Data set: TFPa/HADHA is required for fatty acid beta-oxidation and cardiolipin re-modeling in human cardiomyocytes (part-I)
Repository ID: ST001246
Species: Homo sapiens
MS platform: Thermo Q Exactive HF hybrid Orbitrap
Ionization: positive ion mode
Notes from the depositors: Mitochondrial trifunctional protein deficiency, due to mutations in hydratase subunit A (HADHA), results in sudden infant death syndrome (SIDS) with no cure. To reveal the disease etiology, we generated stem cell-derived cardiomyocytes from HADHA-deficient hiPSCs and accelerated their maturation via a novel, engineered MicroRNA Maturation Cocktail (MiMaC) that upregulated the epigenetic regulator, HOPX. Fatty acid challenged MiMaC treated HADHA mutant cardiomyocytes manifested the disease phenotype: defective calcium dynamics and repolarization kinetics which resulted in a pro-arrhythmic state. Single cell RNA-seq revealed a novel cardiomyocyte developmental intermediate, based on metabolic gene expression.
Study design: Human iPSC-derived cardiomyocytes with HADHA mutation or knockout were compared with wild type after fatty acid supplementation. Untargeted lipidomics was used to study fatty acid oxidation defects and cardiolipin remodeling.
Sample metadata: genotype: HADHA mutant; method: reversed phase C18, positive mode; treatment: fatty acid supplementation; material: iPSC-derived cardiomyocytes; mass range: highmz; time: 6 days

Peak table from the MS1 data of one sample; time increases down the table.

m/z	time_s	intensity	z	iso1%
1219.940	393	5.3e4	-	-
1227.410	393	5.2e4	-	-
1580.251	393	5.1e4	-	-
1598.325	394	3.5e5	-	-
1611.846	394	2.4e5	-	-
1581.784	394	2.1e5	2	190
1621.727	394	1.6e5	-	-
1221.457	394	1.5e5	2	105
1609.809	394	1.4e5	-	-
1570.787	394	1.4e5	-	-
1603.792	394	1.2e5	-	-
1681.776	394	1.0e5	2	171
1946.544	394	7.4e4	-	-
1223.457	394	7.0e4	-	-
1263.995	394	6.6e4	-	-
1215.990	394	3.4e5	2	180
1631.338	394	3.1e5	-	-
1626.774	394	1.8e5	-	-
1664.822	394	1.4e5	2	176
1644.260	394	9.8e4	2	210
1695.790	394	6.5e4	-	-
1257.977	395	2.3e5	2	145
1246.464	395	2.3e5	2	77
1638.778	395	1.9e5	2	206
1632.217	395	1.3e5	-	-
1655.759	395	1.2e5	-	-
1631.778	395	9.8e4	-	-
1667.779	395	8.6e4	2	108
1613.767	395	8.5e4	-	-
1706.303	395	8.5e4	1	151
1202.982	395	6.9e4	2	128
1694.290	395	6.7e4	1	122
1680.782	395	6.5e4	2	253
1301.971	395	6.5e4	-	-
1710.289	395	6.5e4	-	-
1205.499	395	4.8e4	-	-
1238.413	395	4.7e4	-	-
1265.448	395	4.2e4	-	-
1599.319	396	1.3e5	-	-
1244.970	396	1.3e5	2	205
1654.296	396	1.2e5	-	-
1683.295	396	1.2e5	-	-
1680.294	396	1.2e5	1	143
1617.275	396	7.4e4	-	-
1632.312	396	7.4e4	-	-
1685.245	396	5.5e4	1	88
1286.957	396	5.5e4	-	-
1219.437	396	5.3e4	1	73
1579.763	396	4.9e4	-	-
1670.256	396	4.9e4	-	-
1253.933	396	4.8e4	2	97
1250.478	396	4.4e4	-	-
1273.956	396	4.4e4	-	-
1256.469	396	4.2e4	-	-
1302.467	396	4.0e4	-	-
1454.191	396	1.4e5	1	89
1630.225	396	1.1e5	-	-
1274.946	396	1.1e5	2	108
1287.960	396	1.1e5	2	103
1428.175	396	1.0e5	1	73
1300.969	396	7.8e4	-	-
1480.204	396	6.5e4	1	79
1231.967	396	6.3e4	-	-
1261.430	396	5.6e4	2	156
1304.425	396	4.7e4	2	130
1228.918	396	4.6e4	2	75
1224.455	396	4.5e4	1	74
1316.438	396	4.3e4	1	102
1675.236	396	4.1e4	1	136
1996.055	396	4.0e4	-	-
1270.402	396	3.4e4	1	96
1749.192	396	3.3e4	1	109
1619.771	397	3.5e4	-	-
1241.926	397	4.6e4	-	-
1211.751	397	4.0e4	-	-
1312.069	408	1.8e5	1	91
1366.903	408	8.1e4	1	43
1387.883	408	1.5e5	-	-
1477.785	409	4.2e4	1	83
1419.825	409	1.4e5	1	78
1388.887	409	1.2e5	1	44
1290.071	409	1.0e5	-	-
1288.062	410	2.4e5	1	91
1211.085	410	1.9e5	-	-
1383.849	410	3.6e4	-	-
1261.104	410	2.5e5	1	73
1212.090	410	1.4e5	1	39
1287.119	410	8.1e4	-	-
1291.074	410	3.5e4	-	-
1600.166	410	8.7e4	1	98
1556.204	411	1.4e5	1	92
1578.186	411	9.7e4	1	117
1622.148	411	8.1e4	1	86
1616.315	411	7.1e4	1	120
1321.877	411	4.8e4	1	70
1377.839	411	4.3e4	1	80
1642.346	411	4.3e4	1	120
1592.288	411	4.0e4	1	85
1636.239	411	3.3e4	1	102
1453.192	411	6.2e4	1	88
